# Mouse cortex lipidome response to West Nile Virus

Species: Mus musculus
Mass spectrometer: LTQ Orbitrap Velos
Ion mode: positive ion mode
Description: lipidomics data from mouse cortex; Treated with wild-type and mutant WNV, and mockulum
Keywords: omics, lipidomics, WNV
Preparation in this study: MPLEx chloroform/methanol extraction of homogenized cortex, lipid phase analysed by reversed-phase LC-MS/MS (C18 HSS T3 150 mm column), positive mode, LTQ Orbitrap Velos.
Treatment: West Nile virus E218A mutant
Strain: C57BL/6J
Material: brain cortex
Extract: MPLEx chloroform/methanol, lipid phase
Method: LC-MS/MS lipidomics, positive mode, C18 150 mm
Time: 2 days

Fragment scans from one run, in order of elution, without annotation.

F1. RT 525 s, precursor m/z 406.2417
top (> 50 %): m/z 389.210,323.167
high (20–50 %): m/z 388.267
mid (5–20 %): m/z 361.222,348.123,346.138,343.353,334.198,322.336,320.980,276.173,265.125,208.046,201.190,182.115
low (≤ 5 %): m/z 387.182,378.395,374.202,372.224,371.223,362.074,360.352,351.093,324.081,280.122,249.197,137.137,128.908

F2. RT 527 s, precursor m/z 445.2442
top (> 50 %): m/z 445.250,427.297,413.270
high (20–50 %): m/z 429.116,428.221
mid (5–20 %): m/z 400.238,399.312,389.318,385.227,363.143,360.274,307.145,247.140,221.073
low (≤ 5 %): m/z 426.265,414.172,410.149,401.023,386.909,382.100,345.355,312.265,289.185,274.206,264.220,261.105,249.123,233.024

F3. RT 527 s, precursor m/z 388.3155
top (> 50 %): m/z 332.133
high (20–50 %): m/z 331.129
low (≤ 5 %): m/z 276.070,275.067,232.080,231.077,176.018,175.015

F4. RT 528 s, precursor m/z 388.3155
top (> 50 %): m/z 332.045
high (20–50 %): m/z 343.168,331.077
mid (5–20 %): m/z 296.284,278.155
low (≤ 5 %): m/z 370.210,352.147,325.271

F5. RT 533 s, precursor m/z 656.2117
top (> 50 %): m/z 639.456,638.569,637.771,611.338
high (20–50 %): m/z 624.350,620.372,613.952,612.447,575.489,571.148,343.182
mid (5–20 %): m/z 625.924,600.043,598.105,595.770,583.419,566.356,558.295,554.171,441.167,371.104,346.225,333.190,329.240,288.187,269.988,215.946,175.103

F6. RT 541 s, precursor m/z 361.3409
top (> 50 %): m/z 329.230
high (20–50 %): m/z 359.236,344.178,343.268,278.128,278.113,206.074
mid (5–20 %): m/z 298.272,280.265,280.221,279.197,263.237,251.205,248.124,248.104,245.226,223.098,208.070,178.793,176.167,170.095,142.023,139.113,138.101,128.953,112.034,109.102,95.085

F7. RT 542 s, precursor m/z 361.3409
top (> 50 %): m/z 344.217,343.181,329.281
high (20–50 %): m/z 278.229
mid (5–20 %): m/z 358.261,333.092,328.301,326.300,319.225,315.711,314.272,298.233,289.222,287.234,279.051,277.261,275.144,262.167,249.185,248.103,234.214,233.103,224.809,223.046,181.096,174.902,151.050,141.927

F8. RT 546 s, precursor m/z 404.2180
top (> 50 %): m/z 386.143,321.172,128.953
high (20–50 %): m/z 387.217,206.073,164.921
mid (5–20 %): m/z 397.241,396.018,391.393,283.692,221.112,143.159,115.918

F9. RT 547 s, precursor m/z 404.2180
top (> 50 %): m/z 387.242,386.240
high (20–50 %): m/z 359.262,321.300
mid (5–20 %): m/z 379.661,376.394,372.103,344.266,341.277,338.372,332.343,323.256,319.034,301.319,297.146,290.241,279.123,276.068,275.241,258.127,244.083,224.220,219.102,191.103,165.021,140.111,109.070,99.138

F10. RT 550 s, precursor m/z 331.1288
top (> 50 %): m/z 275.047,231.028,175.065
mid (5–20 %): m/z 313.282,295.152,271.316,253.045,180.909
low (≤ 5 %): m/z 321.784,286.974,286.058,283.112,269.958,249.069,245.049,227.043,215.047

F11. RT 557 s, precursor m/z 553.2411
top (> 50 %): m/z 495.245
high (20–50 %): m/z 536.325,535.364
mid (5–20 %): m/z 534.411,521.517,512.210,508.244,493.207,477.484,468.404,463.420,455.240,294.321,224.147
low (≤ 5 %): m/z 518.349,510.108,505.488,493.814,490.383,480.104,475.111,446.156,445.305,375.123,315.103,299.120,276.230,225.856

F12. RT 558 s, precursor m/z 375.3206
top (> 50 %): m/z 358.256,357.348,330.256,172.138
high (20–50 %): m/z 343.268,315.142,155.025
mid (5–20 %): m/z 347.076,339.341,322.034,316.913,311.368,307.202,305.240,292.096,289.178,275.198,249.272,248.227,235.141,234.104,233.047,215.147,206.069,170.146,152.009,128.918
low (≤ 5 %): m/z 181.097

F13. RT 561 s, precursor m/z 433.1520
top (> 50 %): m/z 378.089
high (20–50 %): m/z 389.159,377.079,321.977,321.002,280.062
mid (5–20 %): m/z 416.279,388.061,336.157,323.917,322.923,279.071,246.025,244.970,224.021,223.067,216.123
low (≤ 5 %): m/z 417.335,398.278,324.903,272.123,215.071

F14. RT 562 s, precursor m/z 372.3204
top (> 50 %): m/z 356.114,327.055
high (20–50 %): m/z 355.209,309.193,260.115
mid (5–20 %): m/z 354.238,336.174,295.316,290.227,286.934,259.244,242.171,241.167,146.937,129.039
low (≤ 5 %): m/z 328.211,314.124,305.074,299.194,296.106,287.986,263.218,227.205,224.097,211.218,194.089,148.011,129.945

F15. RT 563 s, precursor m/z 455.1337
top (> 50 %): m/z 437.252
high (20–50 %): m/z 436.290,409.233
mid (5–20 %): m/z 427.326,425.308,420.274,411.130,410.175,397.190,395.162,392.185,391.356,383.346,375.171,325.225,313.374
low (≤ 5 %): m/z 438.200,341.381,338.398,315.123,303.268,299.218,293.046,269.197,248.987,246.175,242.075,206.171

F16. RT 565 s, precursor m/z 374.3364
top (> 50 %): m/z 356.301,329.142
high (20–50 %): m/z 357.347,255.185
mid (5–20 %): m/z 358.057,342.169,339.260,336.367,331.250,316.145,295.193,291.110,290.181,288.856,277.101,276.173,275.111,242.188,235.194,234.102,207.152,187.052,185.987,166.173
low (≤ 5 %): m/z 346.204,283.006,280.330,233.109

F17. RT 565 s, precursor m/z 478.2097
top (> 50 %): m/z 337.271,128.953
high (20–50 %): m/z 433.152,394.087,392.415,194.113,164.920
mid (5–20 %): m/z 288.733,275.772,242.864,101.977,94.934

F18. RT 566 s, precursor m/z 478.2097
top (> 50 %): m/z 460.378,433.298
high (20–50 %): m/z 461.179,337.279
mid (5–20 %): m/z 469.576,443.248,422.166,415.273,393.138,306.142
low (≤ 5 %): m/z 450.394,445.682,442.258,434.113,423.358,420.187,417.300,393.855,383.164,381.299,379.394,350.021,338.153,307.136,305.230,297.253,255.190,184.147

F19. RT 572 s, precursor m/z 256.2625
top (> 50 %): m/z 239.172,238.155
high (20–50 %): m/z 221.203,102.120
mid (5–20 %): m/z 228.919,220.205,213.217,210.142,184.147,183.199,178.008,172.220,168.175,130.099,129.048,95.106,87.992
low (≤ 5 %): m/z 224.163,148.068

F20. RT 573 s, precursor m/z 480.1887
top (> 50 %): m/z 164.920
high (20–50 %): m/z 128.953
mid (5–20 %): m/z 466.043,462.190,407.099,385.093,285.795,244.972,187.929,163.832,106.866,92.896
low (≤ 5 %): m/z 343.270,190.861

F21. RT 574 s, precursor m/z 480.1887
top (> 50 %): m/z 463.203,462.341
high (20–50 %): m/z 435.304,164.877
mid (5–20 %): m/z 471.304,444.246,436.176,420.238,395.125,339.871,318.305,317.096,262.284
low (≤ 5 %): m/z 423.397,395.960,394.131,391.314,377.973,377.171,363.841,351.876,345.166,338.272,309.147,279.238,253.162,201.230,170.173

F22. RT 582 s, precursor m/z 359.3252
top (> 50 %): m/z 314.239
high (20–50 %): m/z 296.171
mid (5–20 %): m/z 341.180,278.248
low (≤ 5 %): m/z 342.218,315.066

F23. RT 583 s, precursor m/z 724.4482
top (> 50 %): m/z 626.638,625.606,338.219
high (20–50 %): m/z 707.733,706.643,705.880,692.349,688.301,681.095,666.490,648.456,639.122,581.295,539.384,364.322
mid (5–20 %): m/z 715.124,679.540,674.823,662.216,661.539,654.864,640.399,635.366,595.345,461.257,397.285,361.395,350.167

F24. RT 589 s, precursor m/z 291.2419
top (> 50 %): m/z 274.155
high (20–50 %): m/z 273.204,208.081,206.098
mid (5–20 %): m/z 263.322,217.226,204.236,170.152,159.088
low (≤ 5 %): m/z 255.173,247.176,238.170,237.170,233.154,231.226,228.259,209.162,203.176,198.984,196.194,193.165,179.009,169.197,164.153,157.161,145.013,137.044,121.098

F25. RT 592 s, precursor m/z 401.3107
top (> 50 %): m/z 383.269
high (20–50 %): m/z 301.247
mid (5–20 %): m/z 384.413,365.376,356.231,355.381,316.107,300.197,275.173,257.117,247.104,233.055
low (≤ 5 %): m/z 343.118,341.012,338.312,319.184,318.065,285.339,281.147,273.144,256.193,249.086,248.128,229.117,220.744,201.154,163.107

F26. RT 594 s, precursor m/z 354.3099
top (> 50 %): m/z 175.157,103.033
high (20–50 %): m/z 337.250
low (≤ 5 %): m/z 309.318,291.208

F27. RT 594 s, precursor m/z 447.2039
top (> 50 %): m/z 447.204,353.187
high (20–50 %): m/z 391.142
mid (5–20 %): m/z 430.330,413.303,297.124,165.031
low (≤ 5 %): m/z 412.320,395.294,335.080,332.257,318.242,315.231,241.061

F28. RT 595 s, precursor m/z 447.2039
top (> 50 %): m/z 430.308,391.106,353.158
high (20–50 %): m/z 447.206,429.229
mid (5–20 %): m/z 413.378,412.317,349.300,289.143
low (≤ 5 %): m/z 335.116,318.250,297.186,141.119

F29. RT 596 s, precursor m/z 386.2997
top (> 50 %): m/z 341.201
mid (5–20 %): m/z 386.305,369.180,368.401,293.176,224.086
low (≤ 5 %): m/z 350.209,342.146,326.278,323.382,312.359,292.195,271.120,210.117,199.103,185.118

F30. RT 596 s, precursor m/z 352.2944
top (> 50 %): m/z 270.240,166.083,128.953
high (20–50 %): m/z 335.294,334.219,277.215,236.127,235.016,203.967,186.881,168.152,164.919,152.067,106.866
